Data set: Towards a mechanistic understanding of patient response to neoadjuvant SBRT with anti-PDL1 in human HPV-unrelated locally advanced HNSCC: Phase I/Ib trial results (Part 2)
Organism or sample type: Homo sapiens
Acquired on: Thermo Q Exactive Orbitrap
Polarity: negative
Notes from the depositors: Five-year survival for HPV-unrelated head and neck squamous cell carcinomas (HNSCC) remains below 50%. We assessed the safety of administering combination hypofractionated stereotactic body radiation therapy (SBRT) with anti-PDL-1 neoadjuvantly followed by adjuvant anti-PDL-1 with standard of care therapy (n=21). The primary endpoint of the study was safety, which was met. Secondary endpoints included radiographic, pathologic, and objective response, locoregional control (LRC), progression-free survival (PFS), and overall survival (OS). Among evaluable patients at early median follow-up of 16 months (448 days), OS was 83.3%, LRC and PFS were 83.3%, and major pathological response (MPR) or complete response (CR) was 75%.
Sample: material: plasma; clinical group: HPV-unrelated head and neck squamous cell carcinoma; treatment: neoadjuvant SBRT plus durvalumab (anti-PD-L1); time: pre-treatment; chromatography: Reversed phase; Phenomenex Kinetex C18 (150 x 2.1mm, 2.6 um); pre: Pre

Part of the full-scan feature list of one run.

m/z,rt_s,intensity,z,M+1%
121.059,267,4.4e3,-,-
93.000,267,6.1e3,-,-
190.928,267,6.0e3,-,-
129.037,267,5.1e3,-,-
83.049,267,4.6e3,-,-
238.833,268,5.8e3,-,-
118.941,268,4.9e3,-,-
344.998,268,4.4e3,-,-
96.976,268,2.3e4,-,-
154.013,269,5.9e3,-,-
102.063,269,5.1e3,-,-
99.055,269,5.1e3,-,-
120.895,269,5.7e3,-,-
161.099,269,5.2e3,-,-
133.014,269,4.7e3,-,-
194.988,269,4.7e3,-,-
139.075,269,4.6e3,-,-
152.034,270,5.7e3,-,-
212.849,270,5.6e3,-,-
105.029,270,5.4e3,-,-
119.034,270,4.9e3,-,-
134.023,270,4.6e3,-,-
131.035,270,2.0e4,-,-
153.054,270,5.1e3,-,-
129.988,270,4.6e3,-,-
119.945,270,4.4e3,-,-
157.024,271,5.9e3,-,-
145.024,271,5.1e3,-,-
144.044,272,5.3e3,-,-
183.138,272,4.6e3,-,-
172.061,272,4.4e3,-,-
190.061,272,4.3e3,-,-
232.978,272,4.5e3,-,-
83.995,272,4.3e3,-,-
144.065,273,4.4e3,-,-
79.016,273,7.2e3,-,-
93.019,273,5.1e3,-,-
116.042,274,7.8e3,-,-
107.037,274,6.3e3,-,-
86.006,274,5.9e3,-,-
189.041,274,5.2e3,-,-
76.011,274,4.9e3,-,-
126.066,274,4.5e3,-,-
96.976,274,2.1e4,-,-
106.048,274,6.1e3,-,-
130.094,274,5.8e3,-,-
159.939,274,5.0e3,-,-
133.059,274,4.3e3,-,-
158.056,274,4.0e3,-,-
112.026,275,6.0e3,-,-
110.974,275,8.3e3,-,-
153.091,275,5.4e3,-,-
184.072,276,4.7e3,-,-
145.014,276,9.2e3,-,-
106.016,276,5.0e3,-,-
96.031,277,4.9e3,-,-
213.149,278,6.2e3,-,-
120.895,278,5.8e3,-,-
202.072,278,5.6e3,-,-
344.998,278,5.1e3,-,-
346.055,278,3.7e3,-,-
198.953,278,1.0e4,-,-
165.077,278,6.6e3,-,-
168.077,278,6.5e3,-,-
172.105,278,6.4e3,-,-
143.035,278,6.0e3,-,-
150.055,278,5.9e3,-,-
209.067,278,5.5e3,-,-
281.248,278,5.2e3,-,-
154.935,278,5.2e3,-,-
83.012,278,5.2e3,-,-
138.055,278,5.1e3,-,-
118.925,279,4.1e4,-,-
131.045,279,1.2e4,-,-
173.056,279,5.8e3,-,-
166.025,279,5.8e3,-,-
180.972,279,5.7e3,-,-
183.066,279,5.4e3,-,-
163.025,279,5.2e3,-,-
188.057,279,5.1e3,-,-
181.072,279,4.8e3,-,-
124.002,279,4.7e3,-,-
148.039,279,4.4e3,-,-
142.086,279,4.1e3,-,-
131.035,279,2.0e4,-,-
150.001,279,5.5e3,-,-
162.055,279,5.5e3,-,-
131.081,279,4.9e3,-,-
144.065,279,4.5e3,-,-
83.049,280,4.8e3,-,-
253.217,281,4.7e3,-,-
138.018,281,1.1e4,-,-
202.903,281,4.4e3,-,-
172.061,281,3.9e3,-,-
184.072,282,5.7e3,-,-
121.014,282,5.1e3,-,-
93.019,282,4.6e3,-,-
119.946,282,4.6e3,-,-
196.072,282,4.1e3,-,-
118.925,282,3.3e4,-,-
131.035,282,1.8e4,-,-
133.014,282,4.6e3,-,-
126.934,282,3.6e3,-,-
152.082,283,4.7e3,-,-
203.092,283,4.6e3,-,-
217.072,283,4.2e3,-,-
134.023,283,4.2e3,-,-
92.013,283,5.0e3,-,-
189.041,284,4.6e3,-,-
158.081,284,3.4e3,-,-
131.035,285,1.3e4,-,-
131.045,285,1.2e4,-,-
254.961,285,4.5e3,-,-
163.050,285,3.8e3,-,-
136.897,286,8.5e3,-,-
153.041,286,8.0e3,-,-
253.217,286,5.5e3,-,-
211.882,286,5.2e3,-,-
199.097,286,4.6e3,-,-
219.175,286,4.0e3,-,-
285.989,286,3.9e3,-,-
144.065,287,5.2e3,-,-
186.077,287,5.7e3,-,-
212.849,287,4.8e3,-,-
144.073,287,4.3e3,-,-
183.066,288,5.2e3,-,-
178.902,288,4.6e3,-,-
173.056,289,4.1e3,-,-
131.035,289,1.6e4,-,-
156.029,289,5.1e3,-,-
121.014,289,4.0e3,-,-
120.895,290,5.4e3,-,-
143.035,290,5.3e3,-,-
134.023,290,5.2e3,-,-
168.102,290,4.2e3,-,-
118.925,290,3.6e4,-,-
81.008,290,6.0e3,-,-
220.959,290,5.0e3,-,-
112.022,290,4.9e3,-,-
92.013,290,4.9e3,-,-
123.044,290,4.7e3,-,-
106.048,290,4.6e3,-,-
122.974,290,4.3e3,-,-
190.928,291,6.7e3,-,-
165.029,291,5.6e3,-,-
124.002,291,4.9e3,-,-
144.044,291,4.7e3,-,-
149.936,291,4.7e3,-,-
180.972,291,4.7e3,-,-
160.934,292,6.0e3,-,-
96.031,292,5.6e3,-,-
227.830,292,5.3e3,-,-
102.063,292,4.9e3,-,-
196.072,292,4.3e3,-,-
143.007,292,4.2e3,-,-
165.066,292,4.1e3,-,-
142.086,292,4.0e3,-,-
130.094,292,6.2e3,-,-
172.105,293,4.8e3,-,-
219.175,293,4.8e3,-,-
142.995,293,4.3e3,-,-
131.035,294,1.5e4,-,-
153.041,294,3.3e3,-,-
118.925,296,3.0e4,-,-
129.988,296,5.0e3,-,-
156.000,296,4.4e3,-,-
158.081,296,4.1e3,-,-
124.002,296,3.6e3,-,-
167.070,297,5.3e3,-,-
391.020,297,4.2e3,-,-
118.925,299,2.8e4,-,-
